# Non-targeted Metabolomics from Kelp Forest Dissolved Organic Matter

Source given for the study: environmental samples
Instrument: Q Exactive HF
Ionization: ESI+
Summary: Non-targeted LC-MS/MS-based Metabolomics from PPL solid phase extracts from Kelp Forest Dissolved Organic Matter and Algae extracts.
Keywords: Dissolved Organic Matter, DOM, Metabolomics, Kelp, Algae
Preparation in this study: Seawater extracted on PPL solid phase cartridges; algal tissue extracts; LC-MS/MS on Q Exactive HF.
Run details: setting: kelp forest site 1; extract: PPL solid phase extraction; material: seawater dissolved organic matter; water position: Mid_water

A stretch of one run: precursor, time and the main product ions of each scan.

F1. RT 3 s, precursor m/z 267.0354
 mass/charge       Height
     73.0474          100
     91.0579           91
    211.0274            6
    227.0225           10
    229.0015           39
    247.0123            6
    251.0038            7
    252.9831           27
    265.0199           21
    267.0352           25

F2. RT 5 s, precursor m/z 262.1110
 mass/charge       Height
     73.0474           45
     91.0578           53
    116.0531            4
    138.0449            4
    218.7449            4
    218.7666           16
    221.0853           10
    239.0952          100

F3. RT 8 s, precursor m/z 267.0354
 mass/charge       Height
     73.0474          100
     91.0578           93
    211.0274            7
    225.0422            6
    227.0222           11
    229.0014           40
    251.0049            8
    252.9832           28
    265.0197           25
    267.0353           23

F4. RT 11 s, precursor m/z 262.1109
 mass/charge       Height
     73.0474           45
     91.0578           60
    155.8800            4
    221.0851            9
    239.0950          100

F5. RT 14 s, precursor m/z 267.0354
 mass/charge       Height
     73.0474          100
     91.0578           89
    211.0272            6
    225.0427            6
    227.0225           11
    229.0013           35
    251.0040            8
    252.9833           27
    265.0195           22
    267.0353           21

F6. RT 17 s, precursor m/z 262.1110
 mass/charge       Height
     60.8985            3
     73.0474           39
     91.0579           55
    116.0527            5
    217.8850           18
    221.0846            8
    239.0951          100

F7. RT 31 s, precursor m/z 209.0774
 mass/charge       Height
    140.0556            8
    158.0663           52
    162.9938            8
    168.0505            7
    176.0768           31
    186.0612          100
    204.0719           22
    209.0779            6

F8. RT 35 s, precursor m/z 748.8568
 mass/charge       Height
     90.9772          100
    158.9643           50
    204.9572           19
    216.9989           12
    226.9263            3
    226.9516           70
    272.9445           46
    340.9336            9
    408.9172            4

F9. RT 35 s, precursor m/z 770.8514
 mass/charge       Height
     90.9771           55
    158.9641           51
    226.9515          100
    294.9376            5
    362.9266            9

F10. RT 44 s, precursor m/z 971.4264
 mass/charge       Height
     74.0970          100
    147.1855            4
    216.8079           20
    245.1528           11
    259.1686           54
    303.3348            8
    472.3715            3
    800.5226            3
    855.9474            4

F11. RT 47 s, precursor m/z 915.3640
 mass/charge       Height
     74.0971          100
    137.0797            4
    219.2463           12
    231.1376            6
    245.1531            4
    259.1685           43
    303.3291            4
    426.3691            4
    520.2205            4
    792.9398            4

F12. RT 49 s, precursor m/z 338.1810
 mass/charge       Height
     58.0659           44
     74.0607           82
     88.0762           22
     98.0604           36
    102.0553           20
    118.0865           68
    130.0864           48
    144.1019           32
    160.0969          100
    306.1550           59

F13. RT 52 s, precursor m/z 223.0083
 mass/charge       Height
     59.0499            4
    116.9667            6
    152.9663           16
    166.9820            6
    170.9769           31
    184.9925            5
    190.9819            9
    208.9924          100
    211.0078            5
    223.0085            8

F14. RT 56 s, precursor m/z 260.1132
 mass/charge       Height
    122.0603           17
    136.0760           16
    152.0706           51
    154.0864           25
    160.0975           21
    182.0812           41
    200.0920           19
    214.1077           62
    224.0923           26
    260.1110          100

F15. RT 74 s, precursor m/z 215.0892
 mass/charge       Height
     70.0658           10
     74.0973           10
     90.9483           13
     95.0498            8
     99.0446           10
    114.0555            8
    151.0759           12
    155.0699            9
    198.1136           12
    215.0887          100

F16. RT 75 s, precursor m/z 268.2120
 mass/charge       Height
     57.0706            6
     74.0971          100

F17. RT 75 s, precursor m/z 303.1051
 mass/charge       Height
     74.0605            4
    102.0556            5
    114.0553            5
    132.8980            4
    134.0599            4
    194.0822            4
    303.1027          100

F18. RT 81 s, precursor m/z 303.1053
 mass/charge       Height
    111.0447            5
    152.0702            5
    167.8281            4
    285.0602            4
    303.1033          100

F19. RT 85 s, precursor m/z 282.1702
 mass/charge       Height
     70.0662            4
     74.0970            5
     93.8602            3
     96.0452            3
    208.1337           10
    222.1138            3
    222.1507            4
    250.1184            3
    264.1617            5
    282.1728          100

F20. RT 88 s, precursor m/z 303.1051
 mass/charge       Height
     74.0970            8
    113.0599            5
    126.0552            5
    183.8202            5
    303.1032          100

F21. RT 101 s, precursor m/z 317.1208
 mass/charge       Height
     70.0656            9
     81.0341            5
     81.0452            5
     84.0443            6
    110.0704            6
    112.0758           15
    128.0707           13
    135.0441            6
    217.0980            6
    317.1190          100

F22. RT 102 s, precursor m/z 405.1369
 mass/charge       Height
     74.0971           11
    164.0737            4
    167.0813           14
    209.0912           12
    289.3185            4
    303.3408            5
    349.2331            5
    373.1095            8
    387.1189            6
    405.1323          100

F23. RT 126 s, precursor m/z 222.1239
 mass/charge       Height
    149.0834           13
    165.0780           10
    176.1065            9
    178.0859            8
    180.1018           64
    190.0869           16
    204.1019           60
    206.0927            9
    218.8946            8
    222.1225          100

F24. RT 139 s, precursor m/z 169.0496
 mass/charge       Height
     81.0341           30
     95.0860           21
     98.0368           49
    109.0289           51
    109.0652           27
    123.0806           25
    126.0312           27
    137.0240           26
    141.0118           23
    141.0550          100

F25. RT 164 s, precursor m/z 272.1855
 mass/charge       Height
     70.0657            5
    166.0862            4
    166.1227           40
    190.1177            4
    198.1278            4
    198.1489          100
    208.1328            7
    212.0911            4
    222.0765            4
    240.0856            7

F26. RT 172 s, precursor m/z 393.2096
 mass/charge       Height
     74.0972           10
     99.0444            5
    185.0963            5
    215.1076            4
    287.0985            5
    315.1342            6
    333.1461            5
    361.1408           10
    375.1569           10
    393.2102          100

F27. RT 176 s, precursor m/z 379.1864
 mass/charge       Height
     74.0969           13
    109.0649            8
    173.0959            8
    301.1136           11
    319.1263           11
    333.1398            9
    347.1207           18
    347.1617           12
    361.1337           16
    379.1866          100

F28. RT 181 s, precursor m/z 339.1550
 mass/charge       Height
     74.0970           34
    159.0805           24
    187.0756           22
    201.0905           24
    265.1184           22
    279.1325           31
    307.0890           24
    307.1288           49
    321.1410           30
    339.1522          100

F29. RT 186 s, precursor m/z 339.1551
 mass/charge       Height
     74.0970           38
    150.0774           41
    159.0806           33
    187.0757           31
    233.0825           30
    279.1364           40
    294.1335           31
    307.1281           67
    321.1417           36
    339.1523          100

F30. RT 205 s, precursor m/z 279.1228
 mass/charge       Height
    119.0859           75
    131.0859           72
    145.1012           90
    159.0806           86
    163.0760           63
    173.0961          100
    177.0903           59
    190.1232           77
    201.0895           73
    247.1434           62

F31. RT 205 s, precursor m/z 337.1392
 mass/charge       Height
     88.0764           26
    173.0958           27
    189.0907           30
    231.1004           30
    259.1013           30
    260.0919           30
    277.1169           51
    305.1121           49
    319.1230           36
    337.1361          100

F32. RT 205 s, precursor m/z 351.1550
 mass/charge       Height
     74.0971           26
    164.0704           35
    245.0815           25
    245.1192           26
    273.1186           25
    277.1186           26
    291.1324           38
    319.1282           52
    333.1423           27
    351.1520          100

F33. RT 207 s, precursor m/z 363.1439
 mass/charge       Height
     74.0970          100
    173.0963           41
    197.0963           35
    211.1124           39
    239.1077           34
    257.1190           36
    303.1317           62
    317.1428           42
    331.1287           84
    345.1399           62

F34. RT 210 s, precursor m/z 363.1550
 mass/charge       Height
     74.0969           21
    157.1015           18
    185.0963           20
    197.0960           19
    201.0907           20
    257.1184           20
    303.1298           26
    331.1277           38
    345.1415           27
    363.1521          100

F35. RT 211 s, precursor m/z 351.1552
 mass/charge       Height
    157.1012           32
    159.0808           26
    164.0706           33
    201.0900           29
    213.0902           30
    273.1172           31
    291.1333           29
    319.1287           49
    333.1403           43
    351.1517          100

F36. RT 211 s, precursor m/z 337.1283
 mass/charge       Height
    159.0804           61
    185.0955           63
    189.0907           72
    198.0763           75
    213.0907           65
    231.1027           87
    259.1004           65
    277.1146           68
    305.1121          100
    319.1228           78

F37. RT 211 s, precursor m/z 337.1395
 mass/charge       Height
    189.0903           32
    198.0763           38
    203.1063           31
    217.0831           35
    231.1027           36
    259.1003           33
    277.1153           34
    305.1126           50
    319.1225           37
    337.1354          100

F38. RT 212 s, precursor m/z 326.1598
 mass/charge       Height
     74.0243           69
     74.0970           58
     95.0860          100
    161.0963           51
    175.1119           58
    202.1225           50
    203.1070           36
    248.1282           47
    280.1548           72
    326.1644           66

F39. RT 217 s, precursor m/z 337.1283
 mass/charge       Height
    157.1018           65
    175.0748           69
    203.1062           91
    217.0831           78
    231.1003           94
    259.0990           77
    273.1134           64
    277.1151           97
    305.1109          100
    319.1220           66

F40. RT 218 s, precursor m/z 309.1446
 mass/charge       Height
    147.0806           33
    161.0960           35
    175.0748           39
    189.0905           45
    203.1037           37
    204.0872           37
    231.1026           34
    236.1149           32
    277.1170           39
    309.1417          100

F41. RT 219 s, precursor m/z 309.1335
 mass/charge       Height
    147.0803           66
    161.0960           70
    175.0748          100
    189.0907           99
    203.0713           72
    203.1075           80
    217.0843           73
    231.0991           74
    263.1313           62
    277.1176          100

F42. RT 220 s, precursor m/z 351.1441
 mass/charge       Height
    173.0957           48
    185.0963           47
    189.0888           46
    199.1129           44
    217.0832           42
    227.1056           46
    273.1131           45
    291.1295           52
    319.1277          100
    333.1414           45

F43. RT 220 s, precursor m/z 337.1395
 mass/charge       Height
    145.1010           27
    161.0956           28
    171.0807           27
    173.0961           32
    189.0908           35
    203.1053           30
    231.0997           34
    277.1155           42
    305.1132           39
    337.1362          100

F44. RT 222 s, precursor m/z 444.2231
 mass/charge       Height
     57.0706           12
     74.0970          100
     99.0436            3
    185.0963            4
    189.0918            3
    217.7477            7
    245.0811            3
    303.3361            4
    370.1788            3

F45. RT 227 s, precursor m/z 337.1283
 mass/charge       Height
    145.1015           64
    189.0916           75
    203.1058           65
    213.0905           73
    217.0840           75
    231.0995          100
    259.1003           66
    277.1150           86
    305.1107           81
    319.1210           68

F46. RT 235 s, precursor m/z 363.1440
 mass/charge       Height
     74.0970           76
    157.1009           75
    197.0966           73
    201.0899           75
    239.1068           71
    257.1169           81
    285.1151           69
    303.1304          100
    331.1285           97
    345.1389           84

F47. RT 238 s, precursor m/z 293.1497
 mass/charge       Height
     86.0969           25
    120.0810          100
    124.0759           45
    146.1176           23
    178.0863           27
    187.1126           17
    202.1221           21
    247.1446           65
    248.1286           20
    293.1483           60

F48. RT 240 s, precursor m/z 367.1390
 mass/charge       Height
     74.0969           39
    159.0798           28
    173.0959           32
    201.0909           48
    215.1064           36
    243.1021           40
    261.1138           29
    289.1100           31
    335.1217           44
    367.1423          100

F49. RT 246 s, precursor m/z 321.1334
 mass/charge       Height
    159.0806           92
    173.0962           93
    187.0753           83
    201.0905           87
    215.0706           77
    215.1057          100
    243.1027           89
    261.1166           77
    289.1169           90
    303.1302           88

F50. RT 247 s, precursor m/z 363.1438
 mass/charge       Height
    171.1170           31
    201.0907           33
    215.1066           33
    229.1220           33
    243.1032           33
    257.1178           40
    285.1137           30
    331.1270           40
    345.1367           30
    363.1486          100

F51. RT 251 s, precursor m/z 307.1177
 mass/charge       Height
    145.1013           57
    159.0805           73
    173.0963           87
    187.0751           83
    187.1121           77
    190.0866           80
    201.0904          100
    215.1069           62
    229.0847           69
    247.0986           73

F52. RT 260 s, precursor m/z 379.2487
 mass/charge       Height
     89.0603          100
    213.0908           59
    227.1060           64
    241.0855           51
    245.1155           49
    255.1014           62
    273.1127           57
    301.1083           55
    319.1195           48
    347.1152           52

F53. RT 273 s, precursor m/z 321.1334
 mass/charge       Height
    145.1012           53
    159.0806           56
    173.0962           84
    187.0752           64
    201.0904           84
    215.1065           88
    229.1224           52
    243.1018           68
    261.1140           58
    321.1363          100

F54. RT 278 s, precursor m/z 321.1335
 mass/charge       Height
    145.1014           48
    159.0807           48
    173.0962           80
    187.0748           54
    187.1118           52
    201.0909           78
    215.1068          100
    243.1022           63
    261.1140           67
    321.1367           94

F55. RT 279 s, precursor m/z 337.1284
 mass/charge       Height
    173.0965           54
    185.0961           53
    189.0910           73
    203.1062           58
    213.0910           53
    217.0850           73
    231.1010           81
    259.0964           60
    277.1092           55
    337.1268          100

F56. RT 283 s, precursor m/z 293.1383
 mass/charge       Height
    145.1011           75
    159.0806           88
    173.0961          100
    187.0756           88
    187.1118           95
    201.0909           67
    215.1064           75
    233.0785           76
    233.1154           77
    293.1419           87

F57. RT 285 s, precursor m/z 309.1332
 mass/charge       Height
     59.0499           68
    161.0960           69
    175.0756           63
    175.1119           55
    189.0911          100
    203.0704           60
    203.1064           88
    217.0852           54
    231.1009           71
    249.1132           60

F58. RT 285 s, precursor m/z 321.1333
 mass/charge       Height
    159.0807           71
    173.0962           93
    187.1118           75
    201.0905           99
    215.1061           87
    243.1021           76
    250.1077           68
    258.1125           62
    261.1147           69
    321.1365          100

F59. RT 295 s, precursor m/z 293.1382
 mass/charge       Height
    145.1013           68
    159.0806           72
    173.0962          100
    187.0752           76
    187.1117           85
    215.1059           93
    233.0789           82
    233.1163           93
    247.1325           63
    293.1399           96

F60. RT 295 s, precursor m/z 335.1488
 mass/charge       Height
    157.1013           60
    173.0963           60
    187.0752           64
    201.0906           86
    215.1059           96
    229.0853           56
    229.1215           82
    257.1218           85
    275.1301           60
    335.1526          100

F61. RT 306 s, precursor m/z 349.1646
 mass/charge       Height
    173.0961           81
    201.0914           94
    215.1067           96
    229.0855           87
    229.1227           77
    243.1012          100
    257.1175           76
    271.0979           80
    289.1082           72
    349.1678           84

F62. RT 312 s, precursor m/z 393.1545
 mass/charge       Height
    185.0959           43
    213.0914           41
    227.1063           44
    241.1227           43
    255.1017           55
    269.1169           46
    273.1127           41
    287.1288           42
    315.1231           57
    393.1584          100

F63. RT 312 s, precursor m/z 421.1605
 mass/charge       Height
     74.0971            8
    251.0817           35
    269.0902            9
    293.0920           14
    311.0989           12
    325.1179          100
    343.1278           61
    357.1430           10
    385.1388           31
    403.1478           15

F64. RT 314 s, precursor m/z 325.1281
 mass/charge       Height
     74.0971           83
    159.0808           81
    177.0910           77
    187.0757           78
    191.1062           66
    201.0908           69
    205.0855          100
    219.1014           82
    233.0796           77
    247.0964           90

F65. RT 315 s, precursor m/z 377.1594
 mass/charge       Height
     74.0972           79
    211.1118           93
    225.1272           81
    229.1228           77
    239.1072           90
    243.1020           89
    257.1173          100
    271.1321           95
    286.0900           85
    299.1278          100

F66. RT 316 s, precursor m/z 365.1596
 mass/charge       Height
    185.0959           91
    199.1119           89
    213.0910           83
    227.1066          100
    231.1012           81
    241.1220           75
    245.1175           89
    259.1328           83
    273.1136           75
    287.1280           85

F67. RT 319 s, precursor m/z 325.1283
 mass/charge       Height
    159.0805           87
    173.0959           65
    177.0912           81
    187.0755           95
    187.1112           59
    201.0909           62
    205.0855          100
    219.1011           91
    233.0808           79
    247.0964           80

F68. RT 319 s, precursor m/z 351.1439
 mass/charge       Height
    157.1012           51
    185.0962           63
    203.1062           64
    213.0910           63
    227.1069           47
    231.1006           78
    245.1171           74
    259.0966           56
    273.1119           78
    351.1419          100

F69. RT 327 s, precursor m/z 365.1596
 mass/charge       Height
    185.0962           56
    199.1118           56
    217.1217           54
    227.1068           74
    241.1224           54
    245.1165           62
    259.0978           54
    259.1329           55
    287.1280           70
    365.1646          100

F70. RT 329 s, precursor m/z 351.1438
 mass/charge       Height
    185.0962           56
    203.1065           59
    213.0911           72
    217.0855           56
    227.1064           65
    231.1009           74
    245.1175           81
    259.0970           64
    273.1125           67
    351.1423          100

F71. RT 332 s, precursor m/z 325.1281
 mass/charge       Height
    159.0806           90
    173.0962           74
    177.0912           88
    187.0751           78
    191.1064           65
    201.0911           68
    205.0856          100
    219.1012           91
    233.0791           68
    247.0966           69

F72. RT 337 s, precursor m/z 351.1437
 mass/charge       Height
    185.0964           75
    189.0912           63
    203.1060           63
    213.0909           79
    231.1007           74
    245.1170           90
    259.0969           66
    273.1118           77
    291.1236           60
    351.1418          100

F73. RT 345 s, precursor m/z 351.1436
 mass/charge       Height
    185.0966           62
    189.0907           52
    203.1065           55
    213.0908           67
    231.1011           69
    245.1170           69
    259.0966           53
    273.1121           60
    319.1144           54
    351.1415          100

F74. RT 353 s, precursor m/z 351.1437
 mass/charge       Height
    153.0548           82
    157.1011           56
    185.0964           75
    189.0913           61
    203.1066           61
    213.0916           65
    231.1011           79
    245.1167           70
    273.1118           83
    351.1418          100

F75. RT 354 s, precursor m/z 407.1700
 mass/charge       Height
     69.0705           67
     74.0971           37
    199.1108           32
    213.0917           39
    241.1225           43
    255.1021           40
    269.1172           38
    283.1334           33
    329.1385           43
    407.1640          100

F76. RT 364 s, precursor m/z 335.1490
 mass/charge       Height
    173.0961           66
    187.1116           70
    201.0912           70
    215.0706           66
    215.1067           84
    229.1225           78
    243.1016           56
    257.1171           65
    275.1280           65
    335.1476          100

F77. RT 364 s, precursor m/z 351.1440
 mass/charge       Height
    185.0961           56
    189.0908           52
    203.1065           53
    213.0912           63
    217.0853           55
    231.1012           74
    245.1176           61
    259.0970           58
    273.1124           61
    351.1408          100

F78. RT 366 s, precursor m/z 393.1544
 mass/charge       Height
    199.1115           33
    213.0911           37
    227.1070           39
    241.1224           32
    255.1015           42
    269.1169           32
    273.1122           35
    301.1068           35
    315.1226           34
    393.1522          100

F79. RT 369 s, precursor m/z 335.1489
 mass/charge       Height
    173.0962           59
    187.1119           70
    201.0910           61
    215.1068          100
    229.0855           53
    229.1223           71
    243.1009           56
    247.1048           60
    257.1168           66
    335.1472           94

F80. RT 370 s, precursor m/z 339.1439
 mass/charge       Height
    159.0806           86
    173.0963           99
    191.1063           65
    201.0911          100
    219.1008           97
    229.0858           61
    233.1165           68
    247.0964           81
    261.1123           68
    339.1405           57

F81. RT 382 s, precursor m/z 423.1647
 mass/charge       Height
     74.0971           56
    173.0962           22
    201.0916           24
    215.1065           28
    217.2074           26
    257.1168           27
    271.0969           24
    285.1121           25
    299.1281           28
    423.1623          100

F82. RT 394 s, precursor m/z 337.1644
 mass/charge       Height
    173.0961           68
    189.0908           87
    203.1065           98
    217.0860          100
    217.1223           79
    231.1009           72
    231.1383           65
    245.1174           73
    259.0965           67
    259.1327           76

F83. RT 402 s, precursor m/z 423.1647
 mass/charge       Height
     74.0971           51
    187.1120           27
    213.0917           31
    225.0918           35
    239.1072           28
    243.1016           30
    257.1169           37
    271.1328           28
    285.1480           27
    423.1604          100

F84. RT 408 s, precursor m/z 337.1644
 mass/charge       Height
    171.1165           71
    175.0755           77
    189.0908           86
    199.1120           71
    203.1066           94
    217.0856          100
    217.1221           95
    231.1023           80
    245.1173           95
    259.1328           85

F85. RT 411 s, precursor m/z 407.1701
 mass/charge       Height
     74.0972           31
    107.0860           27
    227.1077           36
    241.1221           32
    255.1007           29
    269.1169           42
    287.1273           29
    329.1376           28
    371.2761           47
    407.1672          100

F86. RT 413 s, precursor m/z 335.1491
 mass/charge       Height
    159.0806           50
    173.0959           56
    187.1118           64
    201.1272           51
    215.1065           91
    229.1224           73
    243.1020           57
    257.1177           50
    275.1278           62
    335.1468          100

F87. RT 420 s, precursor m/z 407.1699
 mass/charge       Height
    199.1118           29
    213.0913           29
    227.1062           35
    241.1232           36
    255.1024           28
    269.1166           45
    287.1277           29
    301.1449           31
    329.1384           30
    407.1680          100

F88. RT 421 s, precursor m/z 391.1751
 mass/charge       Height
     74.0970           41
    211.1114           45
    225.0913           31
    239.1068           41
    253.1222           42
    267.1376           36
    271.1334           49
    285.1482           40
    313.1431           41
    391.1789          100

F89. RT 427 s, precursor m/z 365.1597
 mass/charge       Height
    157.1012           26
    171.1169           26
    199.1116           31
    213.0912           27
    227.1071           33
    245.1167           37
    273.1114           28
    287.1274           28
    305.1382           25
    365.1569          100

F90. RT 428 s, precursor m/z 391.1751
 mass/charge       Height
     74.0971           44
    211.1123           48
    225.1278           38
    239.1069           38
    253.1228           45
    271.1327           49
    285.1486           38
    299.1279           44
    313.1432           42
    391.1790          100

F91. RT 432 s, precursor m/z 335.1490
 mass/charge       Height
    173.0962           41
    187.1117           56
    197.0965           71
    201.0917           50
    215.1068           68
    229.1222           50
    243.1021           59
    257.1178           38
    275.1283           52
    335.1473          100

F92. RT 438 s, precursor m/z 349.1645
 mass/charge       Height
    173.0961           41
    187.1116           45
    201.0914           39
    215.1070           42
    229.1223           49
    243.1374           50
    257.1166           41
    271.1325           48
    289.1430           45
    349.1623          100

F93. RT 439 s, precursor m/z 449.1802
 mass/charge       Height
     74.0969           40
     95.0496           16
    109.0653           15
    119.0860           18
    121.0653           16
    157.1019           14
    211.1118           14
    218.2113           21
    283.1332           20
    449.1751          100

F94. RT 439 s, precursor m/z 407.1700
 mass/charge       Height
     74.0969           33
    185.0957           29
    189.0925           26
    213.0921           28
    227.1064           37
    241.1227           31
    255.1016           38
    255.1380           26
    269.1174           29
    407.1679          100

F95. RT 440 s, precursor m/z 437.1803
 mass/charge       Height
     74.0971           53
    107.0857           22
    119.0857           22
    185.0959           22
    215.1065           22
    217.9287           25
    229.1221           22
    285.1115           21
    299.1277           32
    437.1766          100

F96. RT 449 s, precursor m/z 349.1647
 mass/charge       Height
    201.1275           47
    211.1116           57
    215.1063           54
    229.0862           48
    229.1225           70
    243.1377           52
    257.1166           45
    271.1324           59
    289.1436           57
    349.1633          100

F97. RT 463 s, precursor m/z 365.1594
 mass/charge       Height
    157.1018           37
    171.1168           35
    199.1113           36
    213.0907           34
    231.1015           33
    245.1178           45
    259.1330           33
    273.1126           34
    287.1646           33
    365.1563          100

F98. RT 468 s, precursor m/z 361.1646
 mass/charge       Height
    199.1119           43
    217.1273           37
    227.1067           54
    241.1227           63
    255.1384           47
    269.1173           45
    283.1327           43
    283.1693           40
    301.1437           61
    361.1626          100

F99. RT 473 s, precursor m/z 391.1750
 mass/charge       Height
    197.1326           27
    211.1115           33
    225.0913           30
    225.1276           37
    229.1222           30
    243.1389           27
    271.1331           36
    299.1281           36
    313.1433           31
    391.1728          100

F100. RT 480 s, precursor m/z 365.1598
 mass/charge       Height
    157.1011           34
    185.0963           31
    199.1111           34
    213.0915           30
    217.1224           36
    227.1066           31
    245.1174           37
    259.1330           29
    273.1140           31
    365.1555          100

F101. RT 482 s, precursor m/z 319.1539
 mass/charge       Height
    157.1010           54
    171.1170           50
    185.0965           44
    199.1116           66
    213.1275           44
    227.1065           44
    241.1221           39
    259.1336           61
    287.0917           45
    319.1528          100

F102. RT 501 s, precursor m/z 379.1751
 mass/charge       Height
    119.0859           23
    171.1167           26
    185.0966           22
    199.1113           33
    227.1075           25
    241.1220           30
    259.1327           23
    287.1274           27
    301.1424           22
    379.1731          100

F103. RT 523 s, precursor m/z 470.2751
 mass/charge       Height
     57.0706           10
     74.0970          100
    219.0093            5
    405.0628            7
    449.0567           15

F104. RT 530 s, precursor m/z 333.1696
 mass/charge       Height
    157.1017           40
    171.1165           42
    185.0963           47
    199.1119           52
    213.1273           60
    241.1222           62
    255.1376           49
    273.1486           59
    301.1432           41
    333.1673          100

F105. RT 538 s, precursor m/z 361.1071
 mass/charge       Height
    179.0491           21
    199.1117            5
    213.1266            5
    241.1220            5
    251.0339          100
    269.0445            5
    269.1176            5
    283.1685            6
    301.1424            5
    301.1796            5

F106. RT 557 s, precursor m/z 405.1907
 mass/charge       Height
     74.0971           24
     95.0861           18
    107.0861           20
    119.0857           28
    121.1014           18
    218.9629           18
    225.1277           18
    229.1225           18
    285.1492           18
    405.1864          100

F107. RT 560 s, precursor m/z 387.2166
 mass/charge       Height
     81.0704           81
     95.0859           83
    119.0858           87
    133.1012           89
    159.1169           78
    173.0959           88
    239.1430           85
    253.1223           78
    267.1377           97
    327.1599          100

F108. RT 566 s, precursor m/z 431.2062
 mass/charge       Height
     69.0341           14
     74.0969           31
    105.0702           14
    107.0858           18
    109.1010           14
    119.0858           16
    121.1013           16
    135.0804           13
    145.1003           15
    431.2012          100

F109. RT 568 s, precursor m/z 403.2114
 mass/charge       Height
     74.0970           24
     93.0704           19
     95.0860           20
    107.0858           26
    133.1013           21
    145.1015           20
    157.1015           20
    173.0960           20
    237.1275           19
    403.2160          100

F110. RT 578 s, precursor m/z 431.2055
 mass/charge       Height
     74.0970          100
     93.0702           49
     95.0857           73
    107.0856           72
    109.1013           48
    119.0853           89
    121.1013           60
    133.1011           67
    135.0803           52
    265.1573           48

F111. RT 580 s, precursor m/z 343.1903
 mass/charge       Height
     95.0861           28
    195.1175           29
    209.1326           28
    218.8047           27
    223.1488           32
    237.1643           30
    265.1588           30
    283.1325           37
    283.1690           35
    343.1888          100

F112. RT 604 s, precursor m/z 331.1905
 mass/charge       Height
     95.0861           24
    109.1015           23
    183.1169           24
    197.1331           25
    211.1479           25
    225.1281           23
    257.1532           32
    271.1695           30
    299.1646           36
    331.1888          100

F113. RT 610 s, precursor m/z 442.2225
 mass/charge       Height
     74.0970           57
     81.0706           11
     95.0858           12
    109.1015           15
    123.1170           10
    164.0344           12
    192.0293           52
    206.0449          100
    398.2323           17
    442.2201           68

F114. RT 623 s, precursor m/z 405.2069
 mass/charge       Height
     69.0705           13
     74.0970           17
     81.0703           13
     95.0860           13
    107.0858           16
    119.0859           12
    121.1012           12
    133.1016           13
    135.0804           13
    405.2121          100

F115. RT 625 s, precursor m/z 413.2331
 mass/charge       Height
     74.0969            7
     81.0704            8
     95.0857           10
    107.0861           11
    121.1012           11
    133.1012           12
    137.0953            7
    145.1018            7
    157.1011            7
    413.2304          100

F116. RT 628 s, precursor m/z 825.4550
 mass/charge       Height
    111.0419           13
    127.0367           11
    155.0678           10
    171.0628            9
    199.0941           15
    215.0892            6
    271.1514            5
    287.1467           10
    375.1984            6
    825.4551          100

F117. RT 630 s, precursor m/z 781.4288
 mass/charge       Height
     74.0971            4
     83.0110            5
    111.0420           10
    127.0369           10
    155.0680           14
    171.0632           12
    199.0953            4
    243.1200            9
    331.1721            6
    781.4295          100

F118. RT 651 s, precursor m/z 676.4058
 mass/charge       Height
     57.0706           11
     69.0704            3
     74.0971          100
     95.0857            4
    177.0920            4
    195.1019            5
    227.1269            5
    261.1846           10
    275.2001            4
    303.3307            6
